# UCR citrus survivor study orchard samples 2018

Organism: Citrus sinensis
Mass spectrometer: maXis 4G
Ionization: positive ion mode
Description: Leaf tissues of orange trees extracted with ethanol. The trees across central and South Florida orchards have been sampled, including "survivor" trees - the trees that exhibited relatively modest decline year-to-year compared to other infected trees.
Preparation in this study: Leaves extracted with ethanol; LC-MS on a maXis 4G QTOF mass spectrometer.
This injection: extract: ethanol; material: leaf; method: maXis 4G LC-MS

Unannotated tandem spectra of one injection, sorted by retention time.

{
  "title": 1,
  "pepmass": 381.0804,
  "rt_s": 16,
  "peaks": [[116.071, 20], [117.074, 1], [144.100, 1], [155.018, 1], [160.076, 6], [176.068, 1], [201.013, 1], [207.051, 1], [219.026, 2], [220.119, 1], [221.126, 1], [279.035, 1], [322.129, 2], [337.098, 1], [362.255, 1], [379.067, 1], [379.142, 2], [381.081, 100]]
}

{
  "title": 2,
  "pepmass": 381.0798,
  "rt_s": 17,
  "peaks": [[85.029, 3], [116.071, 86], [117.076, 5], [118.090, 2], [160.078, 5], [193.051, 2], [203.050, 4], [218.118, 3], [219.023, 3], [221.131, 3], [223.042, 3], [233.036, 2], [247.068, 2], [252.077, 3], [322.133, 2], [362.250, 3], [381.080, 100]]
}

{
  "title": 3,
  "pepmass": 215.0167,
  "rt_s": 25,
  "peaks": [[83.067, 5], [84.085, 6], [95.015, 4], [116.034, 5], [116.071, 5], [126.043, 6], [126.972, 6], [129.037, 5], [143.022, 6], [156.971, 4], [157.016, 5], [158.063, 7], [158.993, 4], [173.080, 8], [187.027, 5], [197.042, 6], [200.079, 5], [215.016, 100]]
}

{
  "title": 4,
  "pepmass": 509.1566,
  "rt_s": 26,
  "peaks": [[113.035, 6], [177.053, 5], [182.084, 10], [185.044, 4], [225.077, 7], [229.086, 5], [230.089, 3], [245.076, 5], [251.069, 45], [252.072, 6], [261.104, 5], [269.076, 14], [281.080, 100], [282.085, 24], [283.083, 4], [289.089, 11], [299.092, 16], [327.158, 5]]
}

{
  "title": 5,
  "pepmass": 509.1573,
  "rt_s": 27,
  "peaks": [[113.034, 3], [136.064, 5], [177.055, 8], [182.082, 9], [230.088, 5], [251.069, 43], [252.073, 8], [259.097, 5], [261.103, 4], [269.081, 5], [281.079, 100], [282.083, 13], [289.088, 7], [290.097, 3], [299.092, 16], [319.104, 3], [327.162, 11], [328.161, 3]]
}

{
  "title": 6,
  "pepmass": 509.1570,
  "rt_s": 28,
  "peaks": [[132.101, 4], [136.063, 4], [165.055, 3], [177.055, 12], [182.082, 4], [203.055, 3], [229.080, 4], [251.068, 41], [252.072, 5], [259.096, 4], [260.101, 4], [261.098, 3], [269.082, 7], [281.080, 100], [282.079, 16], [289.089, 9], [299.090, 13], [327.159, 8]]
}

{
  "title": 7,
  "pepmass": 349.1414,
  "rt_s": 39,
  "peaks": [[85.028, 3], [86.060, 3], [120.080, 5], [121.027, 10], [124.992, 6], [125.058, 4], [127.037, 4], [144.081, 4], [148.076, 20], [160.076, 100], [163.060, 4], [190.089, 21], [259.089, 4], [310.129, 5], [322.128, 7], [323.064, 5], [347.133, 3], [349.143, 58]]
}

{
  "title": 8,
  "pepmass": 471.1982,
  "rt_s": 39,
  "peaks": [[143.072, 4], [144.081, 5], [146.060, 17], [159.092, 6], [163.040, 12], [175.040, 5], [188.071, 96], [189.049, 4], [189.073, 12], [203.138, 3], [205.098, 77], [206.099, 8], [229.087, 100], [230.091, 14], [242.099, 4], [243.047, 4], [245.062, 4], [245.116, 7]]
}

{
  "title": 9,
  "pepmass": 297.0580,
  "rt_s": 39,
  "peaks": [[105.033, 100], [117.057, 20], [120.080, 28], [127.038, 10], [138.091, 11], [166.073, 20], [175.041, 41], [200.981, 9], [211.070, 10], [223.074, 9], [229.087, 16], [231.099, 12], [234.111, 13], [251.143, 10], [265.051, 21], [265.080, 16], [276.058, 10], [295.063, 10]]
}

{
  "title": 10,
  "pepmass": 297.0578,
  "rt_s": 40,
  "peaks": [[101.062, 11], [105.033, 100], [106.034, 11], [120.080, 23], [135.103, 7], [147.042, 11], [159.127, 7], [163.040, 8], [166.073, 15], [175.041, 25], [177.021, 7], [203.021, 7], [219.213, 7], [235.001, 7], [237.157, 7], [241.051, 7], [261.094, 11], [274.061, 7]]
}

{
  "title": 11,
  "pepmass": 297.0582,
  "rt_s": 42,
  "peaks": [[77.037, 7], [101.004, 6], [105.033, 100], [105.068, 5], [119.073, 7], [120.081, 17], [123.046, 7], [132.086, 5], [145.052, 5], [175.040, 23], [176.037, 5], [189.057, 8], [209.026, 5], [213.053, 6], [228.013, 6], [229.092, 5], [231.101, 21], [274.057, 15]]
}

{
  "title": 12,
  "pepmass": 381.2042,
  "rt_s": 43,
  "peaks": [[127.041, 6], [160.076, 100], [169.024, 7], [215.011, 5], [220.120, 8], [221.091, 8], [233.028, 14], [257.074, 6], [263.097, 7], [271.091, 9], [301.097, 6], [303.049, 5], [308.132, 5], [313.145, 25], [322.126, 27], [323.125, 8], [379.066, 41], [381.205, 60]]
}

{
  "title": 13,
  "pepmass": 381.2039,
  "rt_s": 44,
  "peaks": [[145.047, 7], [147.046, 7], [160.075, 100], [161.079, 21], [174.056, 8], [218.120, 11], [227.067, 7], [229.084, 10], [233.027, 17], [257.080, 9], [259.095, 7], [313.147, 39], [314.143, 8], [322.125, 54], [323.136, 6], [331.212, 8], [379.065, 28], [381.205, 79]]
}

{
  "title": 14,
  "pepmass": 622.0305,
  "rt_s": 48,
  "peaks": [[120.081, 6], [177.059, 5], [188.069, 7], [201.007, 5], [229.923, 9], [249.121, 4], [259.094, 5], [274.929, 6], [280.090, 4], [303.103, 4], [331.953, 6], [351.957, 4], [365.117, 7], [367.186, 12], [393.300, 4], [393.978, 5], [477.978, 10], [622.025, 100]]
}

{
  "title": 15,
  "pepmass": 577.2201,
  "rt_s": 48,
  "peaks": [[121.027, 4], [126.067, 3], [146.063, 5], [188.069, 9], [205.096, 6], [220.114, 3], [243.072, 5], [243.170, 7], [244.181, 4], [261.037, 3], [289.098, 4], [345.240, 5], [346.242, 12], [349.143, 100], [350.145, 28], [351.149, 5], [353.067, 4], [449.086, 3]]
}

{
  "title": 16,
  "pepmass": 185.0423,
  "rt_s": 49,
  "peaks": [[106.024, 10], [107.940, 8], [124.090, 9], [126.002, 9], [134.021, 9], [142.962, 20], [150.118, 12], [152.029, 23], [155.023, 9], [158.011, 10], [159.969, 10], [160.080, 10], [161.034, 36], [166.089, 9], [171.047, 9], [179.050, 15], [182.052, 22], [185.044, 100]]
}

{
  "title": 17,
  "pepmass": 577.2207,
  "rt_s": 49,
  "peaks": [[81.031, 3], [125.060, 5], [146.060, 5], [162.056, 4], [188.071, 5], [205.101, 7], [234.990, 4], [243.042, 4], [251.073, 5], [281.088, 3], [321.140, 3], [323.166, 3], [335.131, 3], [345.239, 10], [346.246, 16], [349.141, 100], [350.144, 24], [351.146, 7]]
}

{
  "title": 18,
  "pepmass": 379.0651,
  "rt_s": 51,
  "peaks": [[105.019, 20], [147.044, 54], [151.039, 26], [169.026, 23], [172.076, 18], [174.054, 17], [218.120, 19], [229.051, 33], [229.082, 47], [233.027, 57], [257.083, 18], [259.092, 20], [260.098, 17], [313.144, 59], [314.141, 17], [371.117, 16], [377.136, 42], [379.067, 100]]
}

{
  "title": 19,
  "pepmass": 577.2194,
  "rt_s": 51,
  "peaks": [[163.152, 5], [188.070, 7], [205.100, 9], [229.088, 7], [244.175, 4], [251.069, 4], [259.101, 3], [261.056, 3], [297.075, 2], [303.004, 3], [337.056, 5], [345.241, 4], [346.243, 17], [349.141, 100], [350.143, 23], [351.061, 3], [351.150, 4], [367.145, 4]]
}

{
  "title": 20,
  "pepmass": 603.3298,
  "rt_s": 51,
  "peaks": [[81.032, 10], [125.057, 14], [146.057, 10], [177.005, 7], [243.170, 28], [244.174, 7], [259.093, 12], [281.076, 17], [289.096, 12], [290.091, 8], [327.159, 78], [328.162, 21], [337.092, 8], [345.240, 59], [346.245, 13], [349.142, 100], [350.144, 9], [379.059, 8]]
}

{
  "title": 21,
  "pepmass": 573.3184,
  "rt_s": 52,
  "peaks": [[81.030, 22], [125.056, 8], [188.072, 20], [195.066, 8], [203.177, 13], [229.094, 14], [243.171, 63], [244.173, 9], [251.069, 10], [259.092, 27], [327.162, 51], [328.166, 9], [345.240, 83], [346.243, 24], [347.252, 10], [349.140, 100], [363.003, 8], [367.153, 11]]
}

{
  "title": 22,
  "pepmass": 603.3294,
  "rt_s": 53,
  "peaks": [[81.032, 10], [146.059, 6], [205.100, 11], [229.086, 7], [243.171, 26], [244.184, 12], [259.097, 19], [271.095, 7], [286.080, 7], [289.094, 19], [303.353, 6], [327.159, 31], [328.162, 10], [345.241, 80], [346.244, 20], [349.141, 100], [350.139, 6], [379.058, 8]]
}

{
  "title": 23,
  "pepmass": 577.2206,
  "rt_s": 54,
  "peaks": [[125.058, 11], [146.059, 5], [147.046, 6], [188.071, 8], [189.076, 4], [205.098, 27], [230.089, 4], [243.168, 6], [244.170, 6], [251.070, 4], [259.094, 18], [289.096, 4], [317.081, 5], [345.244, 10], [346.240, 24], [349.140, 100], [350.144, 27], [351.135, 4]]
}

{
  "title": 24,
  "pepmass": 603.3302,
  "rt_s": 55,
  "peaks": [[81.031, 6], [125.056, 27], [205.099, 9], [227.066, 6], [239.068, 6], [243.055, 6], [243.173, 33], [253.084, 8], [259.097, 22], [281.081, 15], [289.089, 9], [327.160, 67], [328.163, 8], [345.240, 69], [346.250, 10], [349.141, 100], [350.143, 9], [379.060, 8]]
}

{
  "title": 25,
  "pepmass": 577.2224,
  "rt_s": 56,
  "peaks": [[81.030, 4], [125.057, 7], [188.072, 21], [200.101, 3], [205.099, 14], [229.086, 4], [243.173, 5], [244.174, 6], [251.069, 5], [259.097, 11], [261.058, 7], [321.149, 3], [345.240, 11], [346.246, 3], [347.248, 8], [349.142, 100], [350.145, 36], [351.151, 5]]
}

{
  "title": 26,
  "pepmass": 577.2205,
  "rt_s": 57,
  "peaks": [[81.032, 8], [122.026, 3], [125.058, 4], [147.046, 4], [188.072, 9], [195.068, 3], [205.102, 7], [244.175, 6], [249.113, 4], [259.097, 11], [265.158, 5], [321.150, 4], [345.242, 8], [346.247, 11], [347.250, 5], [349.142, 100], [350.144, 23], [351.146, 5]]
}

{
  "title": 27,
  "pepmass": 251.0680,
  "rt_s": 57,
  "peaks": [[105.058, 2], [113.060, 2], [116.071, 2], [121.029, 3], [129.103, 2], [136.062, 2], [148.990, 2], [155.016, 2], [160.076, 2], [170.856, 2], [186.074, 2], [189.083, 2], [194.138, 2], [217.088, 2], [233.080, 3], [234.099, 3], [237.010, 2], [251.068, 100]]
}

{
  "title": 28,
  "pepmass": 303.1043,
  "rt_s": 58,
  "peaks": [[93.069, 17], [121.034, 16], [137.056, 15], [139.044, 15], [202.161, 15], [211.055, 18], [248.092, 15], [259.095, 75], [260.080, 17], [263.063, 21], [272.071, 16], [275.053, 19], [281.073, 45], [284.104, 21], [284.166, 21], [284.991, 21], [290.083, 50], [303.105, 100]]
}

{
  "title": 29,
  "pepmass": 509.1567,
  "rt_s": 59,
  "peaks": [[145.033, 3], [177.054, 10], [183.066, 5], [185.043, 5], [225.077, 19], [226.079, 3], [251.069, 54], [252.072, 8], [253.073, 4], [259.098, 4], [269.080, 5], [281.078, 100], [282.084, 11], [283.093, 3], [284.085, 3], [289.089, 3], [299.088, 16], [300.094, 4]]
}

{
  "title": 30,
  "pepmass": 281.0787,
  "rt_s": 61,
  "peaks": [[83.050, 3], [85.042, 4], [97.063, 3], [97.099, 3], [101.058, 4], [105.038, 3], [120.083, 3], [129.060, 3], [136.073, 7], [157.053, 7], [160.095, 3], [175.019, 3], [182.045, 3], [213.041, 3], [239.022, 4], [248.137, 4], [279.146, 3], [281.079, 100]]
}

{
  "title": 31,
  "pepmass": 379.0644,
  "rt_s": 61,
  "peaks": [[136.060, 20], [147.047, 22], [151.039, 17], [169.027, 28], [170.030, 12], [215.028, 16], [217.048, 10], [218.121, 13], [220.117, 20], [229.053, 9], [233.027, 36], [259.103, 9], [271.098, 12], [313.146, 37], [336.158, 8], [362.262, 12], [377.139, 46], [379.070, 100]]
}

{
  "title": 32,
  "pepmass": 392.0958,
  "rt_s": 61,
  "peaks": [[103.039, 15], [127.037, 32], [128.039, 17], [149.024, 17], [163.035, 15], [169.048, 18], [173.058, 15], [176.067, 18], [188.073, 31], [189.035, 16], [203.054, 15], [229.088, 35], [230.040, 42], [233.148, 19], [234.112, 19], [320.196, 18], [349.144, 48], [392.098, 100]]
}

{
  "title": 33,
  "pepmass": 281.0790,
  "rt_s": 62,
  "peaks": [[84.046, 2], [101.062, 3], [105.033, 5], [107.038, 3], [119.070, 3], [121.024, 3], [148.008, 3], [148.048, 4], [171.004, 3], [173.105, 3], [175.068, 4], [231.078, 4], [247.077, 3], [258.080, 4], [259.055, 3], [264.098, 4], [272.072, 3], [281.079, 100]]
}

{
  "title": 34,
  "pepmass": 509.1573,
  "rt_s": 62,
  "peaks": [[122.026, 4], [155.070, 4], [177.052, 4], [183.065, 9], [185.041, 5], [225.077, 29], [226.081, 5], [229.088, 3], [251.069, 62], [252.073, 9], [260.097, 2], [269.076, 8], [281.079, 100], [282.081, 13], [299.089, 17], [300.096, 5], [345.244, 3], [349.151, 3]]
}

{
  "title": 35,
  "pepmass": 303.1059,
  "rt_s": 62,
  "peaks": [[125.021, 23], [136.958, 23], [137.059, 23], [142.084, 23], [163.078, 21], [185.091, 21], [213.054, 22], [229.047, 27], [229.082, 24], [237.030, 26], [259.098, 82], [260.100, 43], [272.074, 26], [281.076, 57], [288.121, 23], [290.083, 75], [301.126, 58], [303.109, 100]]
}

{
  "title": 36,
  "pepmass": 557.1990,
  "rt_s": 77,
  "peaks": [[118.064, 4], [143.074, 2], [144.080, 4], [146.060, 21], [147.061, 3], [159.091, 3], [170.058, 3], [177.055, 2], [188.071, 94], [189.075, 10], [192.066, 12], [205.098, 100], [206.101, 13], [218.081, 2], [234.075, 2], [327.159, 5]]
}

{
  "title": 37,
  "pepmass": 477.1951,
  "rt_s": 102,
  "peaks": [[127.043, 4], [155.072, 9], [167.071, 5], [175.040, 2], [177.053, 3], [181.049, 7], [207.066, 5], [229.085, 13], [230.091, 5], [251.069, 25], [252.072, 6], [259.094, 4], [315.141, 6], [316.084, 5], [474.224, 8], [475.183, 6], [475.225, 3], [477.195, 100]]
}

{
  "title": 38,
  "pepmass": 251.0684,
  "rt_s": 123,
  "peaks": [[118.063, 11], [129.068, 19], [138.059, 10], [142.070, 10], [144.083, 12], [160.083, 15], [163.076, 15], [164.081, 12], [186.093, 13], [188.079, 12], [190.039, 14], [195.064, 19], [205.084, 18], [207.079, 14], [211.037, 10], [217.125, 12], [249.114, 20], [251.070, 100]]
}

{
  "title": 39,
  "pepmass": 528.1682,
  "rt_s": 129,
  "peaks": [[127.038, 3], [203.070, 3], [207.053, 17], [222.076, 100], [223.079, 13], [245.082, 6], [249.113, 5], [430.178, 2], [528.166, 10]]
}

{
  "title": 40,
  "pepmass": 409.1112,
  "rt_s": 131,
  "peaks": [[127.039, 6], [128.072, 6], [142.085, 8], [145.049, 4], [188.094, 20], [190.050, 37], [191.079, 4], [203.072, 5], [215.034, 9], [216.031, 4], [229.085, 4], [246.114, 21], [247.096, 5], [247.126, 5], [323.076, 56], [324.080, 4], [407.150, 5], [409.113, 100]]
}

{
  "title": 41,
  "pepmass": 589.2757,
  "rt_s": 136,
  "peaks": [[121.028, 4], [146.060, 3], [160.076, 12], [177.053, 5], [183.065, 5], [202.086, 3], [205.136, 3], [207.066, 8], [223.095, 7], [280.098, 4], [364.155, 10], [366.125, 2], [382.165, 4], [437.090, 3], [455.096, 3], [587.137, 23], [587.259, 10], [589.276, 100]]
}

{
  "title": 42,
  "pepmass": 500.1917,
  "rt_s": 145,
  "peaks": [[121.029, 11], [147.045, 5], [174.092, 10], [175.039, 17], [177.054, 4], [200.106, 12], [207.066, 49], [218.118, 46], [219.119, 7], [228.100, 4], [241.069, 5], [259.097, 7], [336.145, 5], [369.113, 6], [380.171, 58], [381.173, 11], [497.197, 6], [500.192, 100]]
}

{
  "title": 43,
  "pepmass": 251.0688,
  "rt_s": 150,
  "peaks": [[84.961, 75], [86.033, 65], [115.056, 57], [116.071, 100], [135.117, 49], [138.116, 55], [151.040, 99], [157.068, 48], [162.077, 47], [165.072, 53], [181.107, 69], [182.118, 67], [187.038, 51], [198.024, 73], [226.990, 47], [233.075, 48], [243.102, 51], [249.109, 49]]
}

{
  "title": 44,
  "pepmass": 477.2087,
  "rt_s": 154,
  "peaks": [[115.040, 6], [121.100, 6], [127.038, 9], [165.102, 20], [179.032, 7], [183.113, 31], [194.055, 9], [197.045, 10], [209.081, 23], [209.155, 14], [227.092, 100], [227.166, 9], [228.097, 11], [229.086, 10], [251.069, 19], [269.076, 7], [345.172, 8], [462.235, 8]]
}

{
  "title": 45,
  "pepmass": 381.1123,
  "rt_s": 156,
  "peaks": [[127.038, 3], [147.031, 3], [190.050, 14], [202.052, 3], [203.180, 6], [218.046, 3], [218.081, 2], [232.097, 6], [242.079, 5], [257.079, 3], [260.092, 100], [261.095, 17], [271.097, 2], [313.145, 11], [379.130, 3], [379.176, 2], [381.113, 12]]
}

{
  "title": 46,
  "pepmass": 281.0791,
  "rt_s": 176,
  "peaks": [[121.034, 27], [151.152, 11], [158.058, 18], [190.089, 11], [193.092, 12], [204.068, 14], [207.069, 11], [221.097, 13], [228.069, 100], [233.127, 14], [239.088, 42], [247.069, 11], [256.061, 70], [263.092, 13], [268.076, 12], [272.059, 12], [279.152, 11], [281.081, 82]]
}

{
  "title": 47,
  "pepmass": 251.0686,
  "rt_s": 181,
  "peaks": [[81.068, 15], [101.025, 14], [107.078, 18], [117.071, 19], [134.048, 18], [141.069, 14], [146.075, 14], [156.061, 13], [173.012, 15], [188.085, 17], [195.064, 16], [195.083, 21], [219.250, 14], [220.997, 16], [232.066, 23], [233.084, 14], [249.119, 18], [251.071, 100]]
}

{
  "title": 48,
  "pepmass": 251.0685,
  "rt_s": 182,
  "peaks": [[85.026, 10], [107.086, 9], [125.049, 10], [127.040, 10], [134.060, 10], [158.069, 10], [161.061, 11], [166.069, 12], [168.089, 10], [177.058, 23], [183.114, 14], [185.805, 15], [193.092, 10], [194.090, 12], [215.111, 10], [225.127, 10], [249.111, 16], [251.072, 100]]
}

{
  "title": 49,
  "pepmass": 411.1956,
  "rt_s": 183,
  "peaks": [[87.045, 22], [128.065, 18], [145.063, 100], [147.082, 31], [167.085, 23], [169.067, 23], [171.081, 21], [180.090, 25], [183.079, 24], [203.071, 18], [207.067, 26], [233.131, 18], [235.110, 38], [237.128, 40], [249.125, 24], [262.136, 18], [393.187, 21], [411.192, 59]]
}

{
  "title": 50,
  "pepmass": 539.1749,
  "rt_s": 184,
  "peaks": [[134.060, 14], [147.041, 5], [175.039, 5], [177.053, 4], [191.033, 6], [203.035, 8], [207.064, 13], [214.119, 5], [217.091, 4], [245.081, 100], [246.084, 21], [281.080, 24], [282.080, 5], [283.057, 5], [296.114, 6], [320.187, 7], [375.110, 5], [539.172, 11]]
}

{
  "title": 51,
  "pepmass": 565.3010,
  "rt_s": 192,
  "peaks": [[134.062, 7], [145.028, 8], [147.044, 12], [161.132, 19], [165.059, 10], [167.071, 9], [175.040, 35], [177.054, 11], [178.159, 22], [192.066, 14], [193.070, 7], [207.066, 100], [208.070, 10], [256.133, 30], [303.073, 8], [318.098, 10], [369.117, 11], [562.241, 9]]
}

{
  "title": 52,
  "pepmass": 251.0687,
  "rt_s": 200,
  "peaks": [[123.025, 12], [132.088, 15], [145.101, 14], [152.071, 12], [179.038, 13], [179.054, 15], [179.108, 10], [187.075, 9], [189.124, 13], [195.060, 12], [201.085, 12], [204.138, 13], [217.102, 8], [223.042, 17], [233.151, 11], [251.072, 100]]
}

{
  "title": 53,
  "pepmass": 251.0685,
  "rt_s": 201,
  "peaks": [[110.972, 7], [119.083, 13], [120.082, 9], [121.066, 7], [131.071, 8], [146.059, 9], [147.117, 13], [158.997, 9], [163.041, 9], [181.065, 9], [181.106, 9], [192.066, 8], [195.065, 8], [217.165, 8], [218.101, 9], [232.061, 13], [233.098, 8], [251.066, 100]]
}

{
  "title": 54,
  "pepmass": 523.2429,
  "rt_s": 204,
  "peaks": [[181.088, 16], [196.113, 14], [203.180, 10], [207.066, 13], [208.064, 7], [214.122, 66], [215.125, 13], [221.189, 13], [242.118, 17], [258.112, 10], [284.164, 35], [285.167, 11], [289.057, 8], [302.176, 100], [303.182, 16], [441.245, 6], [483.256, 14], [521.158, 6]]
}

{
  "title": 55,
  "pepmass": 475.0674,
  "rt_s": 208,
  "peaks": [[121.102, 16], [147.045, 14], [149.095, 10], [159.080, 10], [175.042, 21], [203.074, 14], [229.087, 41], [233.097, 10], [247.114, 12], [251.074, 14], [267.063, 22], [267.099, 12], [311.153, 12], [457.205, 10], [458.207, 10], [459.280, 24], [473.180, 10], [475.065, 100]]
}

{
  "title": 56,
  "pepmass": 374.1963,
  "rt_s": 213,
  "peaks": [[144.084, 4], [172.076, 9], [173.080, 4], [200.070, 5], [202.086, 23], [203.093, 4], [214.088, 3], [216.103, 5], [230.119, 26], [231.121, 4], [239.095, 3], [244.135, 3], [254.122, 3], [272.127, 28], [273.132, 9], [354.656, 11], [355.155, 2], [374.196, 100]]
}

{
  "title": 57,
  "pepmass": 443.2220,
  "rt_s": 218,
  "peaks": [[129.069, 28], [145.065, 100], [147.079, 20], [157.065, 15], [159.081, 73], [171.080, 29], [183.080, 18], [195.083, 14], [203.084, 17], [217.102, 14], [223.112, 16], [233.100, 17], [235.113, 15], [237.126, 18], [248.118, 23], [249.128, 44], [261.126, 18], [263.144, 23]]
}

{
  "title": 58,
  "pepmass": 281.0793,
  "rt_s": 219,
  "peaks": [[77.042, 11], [98.972, 9], [109.100, 9], [121.029, 9], [137.092, 8], [142.020, 11], [158.082, 9], [178.057, 9], [196.112, 8], [202.172, 11], [209.072, 11], [217.074, 11], [222.090, 9], [234.129, 8], [241.092, 10], [256.130, 13], [263.133, 13], [281.081, 100]]
}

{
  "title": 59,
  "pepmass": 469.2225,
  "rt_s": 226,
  "peaks": [[121.064, 41], [127.038, 52], [145.066, 42], [157.102, 58], [203.176, 48], [204.139, 40], [207.059, 56], [219.170, 47], [223.113, 42], [229.085, 100], [231.057, 54], [242.077, 62], [245.082, 94], [405.205, 45], [409.215, 43], [423.218, 41], [431.213, 47], [469.218, 66]]
}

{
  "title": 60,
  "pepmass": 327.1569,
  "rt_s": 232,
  "peaks": [[155.088, 4], [183.080, 5], [191.034, 4], [211.075, 9], [213.057, 7], [223.094, 7], [239.072, 20], [240.073, 5], [241.047, 8], [253.086, 6], [254.093, 4], [255.064, 9], [256.072, 5], [259.097, 6], [271.097, 20], [285.112, 12], [297.111, 16], [327.156, 100]]
}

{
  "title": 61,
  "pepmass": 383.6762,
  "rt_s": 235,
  "peaks": [[207.069, 4], [243.103, 2], [258.086, 2], [313.101, 2], [313.141, 10], [314.142, 3], [320.136, 3], [341.169, 3], [360.670, 2], [368.671, 3], [369.172, 3], [369.676, 2], [370.181, 2], [374.672, 14], [375.169, 8], [375.674, 3], [381.113, 3], [383.676, 100]]
}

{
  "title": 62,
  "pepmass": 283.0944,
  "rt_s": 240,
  "peaks": [[168.082, 3], [180.079, 14], [181.088, 24], [182.095, 5], [183.105, 7], [184.109, 6], [195.104, 3], [196.113, 100], [197.115, 8], [210.130, 3], [212.108, 3], [220.113, 3], [224.110, 9], [226.121, 3], [238.157, 3], [253.082, 3], [266.157, 19], [283.096, 60]]
}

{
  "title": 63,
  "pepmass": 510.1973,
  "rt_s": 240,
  "peaks": [[160.077, 24], [176.071, 8], [181.089, 8], [188.070, 19], [208.084, 8], [226.121, 10], [244.135, 29], [251.068, 19], [252.070, 9], [259.094, 8], [262.144, 43], [281.079, 55], [282.085, 8], [283.094, 100], [284.095, 8], [289.055, 9], [299.086, 8], [508.223, 10]]
}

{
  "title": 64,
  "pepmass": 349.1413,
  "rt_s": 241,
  "peaks": [[83.048, 5], [91.039, 7], [121.030, 5], [126.055, 7], [129.073, 5], [159.039, 5], [166.085, 8], [177.011, 5], [188.066, 5], [243.173, 5], [254.095, 5], [259.060, 8], [273.136, 7], [309.062, 5], [313.075, 5], [347.135, 5], [347.162, 6], [349.144, 100]]
}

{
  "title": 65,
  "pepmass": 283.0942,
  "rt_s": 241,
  "peaks": [[75.044, 2], [168.081, 6], [180.080, 11], [181.088, 25], [182.097, 6], [183.103, 6], [184.112, 5], [195.103, 2], [196.112, 100], [197.116, 8], [198.129, 4], [210.127, 5], [224.106, 6], [226.125, 3], [238.162, 2], [248.143, 2], [266.154, 13], [283.095, 44]]
}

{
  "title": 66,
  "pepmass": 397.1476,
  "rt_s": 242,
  "peaks": [[121.031, 7], [121.068, 6], [128.063, 5], [149.056, 9], [167.067, 6], [174.104, 6], [185.102, 10], [189.057, 8], [191.083, 5], [214.125, 6], [215.036, 7], [241.122, 5], [265.186, 5], [321.102, 7], [325.125, 35], [347.020, 5], [383.082, 5], [397.148, 100]]
}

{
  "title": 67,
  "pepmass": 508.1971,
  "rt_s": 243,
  "peaks": [[105.033, 32], [121.066, 18], [127.039, 6], [138.092, 9], [175.075, 4], [245.080, 5], [249.074, 100], [250.075, 16], [251.068, 17], [281.079, 33], [282.082, 7], [283.097, 14], [289.056, 7], [299.097, 6], [371.117, 7], [489.210, 10], [490.214, 5], [508.197, 15]]
}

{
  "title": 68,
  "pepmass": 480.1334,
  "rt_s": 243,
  "peaks": [[121.063, 6], [145.064, 12], [145.101, 6], [159.082, 7], [161.097, 6], [165.097, 7], [172.075, 9], [202.087, 18], [209.096, 5], [244.136, 8], [249.074, 60], [250.077, 8], [251.071, 26], [252.070, 8], [259.095, 6], [272.128, 100], [273.134, 28], [480.130, 8]]
}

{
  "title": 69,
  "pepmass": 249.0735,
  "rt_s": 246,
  "peaks": [[87.044, 9], [110.056, 10], [127.037, 22], [134.062, 11], [146.073, 10], [158.092, 13], [159.029, 17], [161.096, 13], [170.068, 10], [179.086, 13], [190.079, 14], [193.081, 11], [223.107, 12], [231.066, 10], [233.123, 11], [234.053, 16], [235.055, 11], [249.076, 100]]
}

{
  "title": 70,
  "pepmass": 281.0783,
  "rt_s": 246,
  "peaks": [[159.117, 9], [180.078, 11], [181.091, 18], [191.039, 13], [191.071, 13], [203.100, 12], [203.182, 10], [204.260, 9], [211.090, 10], [220.136, 9], [223.093, 11], [225.077, 12], [240.227, 11], [241.097, 27], [242.098, 10], [251.080, 9], [262.134, 14], [281.077, 100]]
}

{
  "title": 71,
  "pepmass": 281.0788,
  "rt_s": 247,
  "peaks": [[107.085, 10], [133.100, 18], [139.055, 10], [142.073, 11], [162.140, 14], [173.043, 13], [181.087, 17], [183.054, 10], [202.098, 21], [203.176, 22], [207.036, 12], [210.096, 9], [222.074, 10], [247.172, 10], [250.102, 10], [250.140, 10], [251.141, 12], [281.081, 100]]
}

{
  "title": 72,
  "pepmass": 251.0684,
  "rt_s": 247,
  "peaks": [[91.054, 9], [102.055, 8], [133.028, 10], [133.103, 9], [145.067, 8], [161.083, 7], [172.032, 8], [172.089, 7], [180.069, 8], [189.128, 7], [195.071, 9], [195.098, 7], [200.111, 7], [223.113, 8], [232.143, 7], [237.146, 7], [247.111, 8], [251.070, 100]]
}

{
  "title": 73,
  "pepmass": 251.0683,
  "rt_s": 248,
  "peaks": [[86.019, 4], [93.073, 14], [121.100, 11], [147.112, 9], [148.049, 9], [159.128, 6], [183.068, 11], [188.153, 6], [194.095, 6], [195.069, 10], [207.146, 15], [217.106, 11], [224.135, 9], [234.142, 7], [237.104, 10], [251.070, 100]]
}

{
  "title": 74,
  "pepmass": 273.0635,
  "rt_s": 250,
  "peaks": [[172.073, 2], [173.050, 2], [183.066, 6], [184.039, 10], [199.066, 2], [202.048, 5], [202.085, 7], [212.030, 3], [216.067, 7], [217.073, 3], [229.086, 2], [230.048, 8], [239.056, 2], [244.058, 2], [245.067, 9], [256.132, 6], [257.074, 5], [273.064, 100]]
}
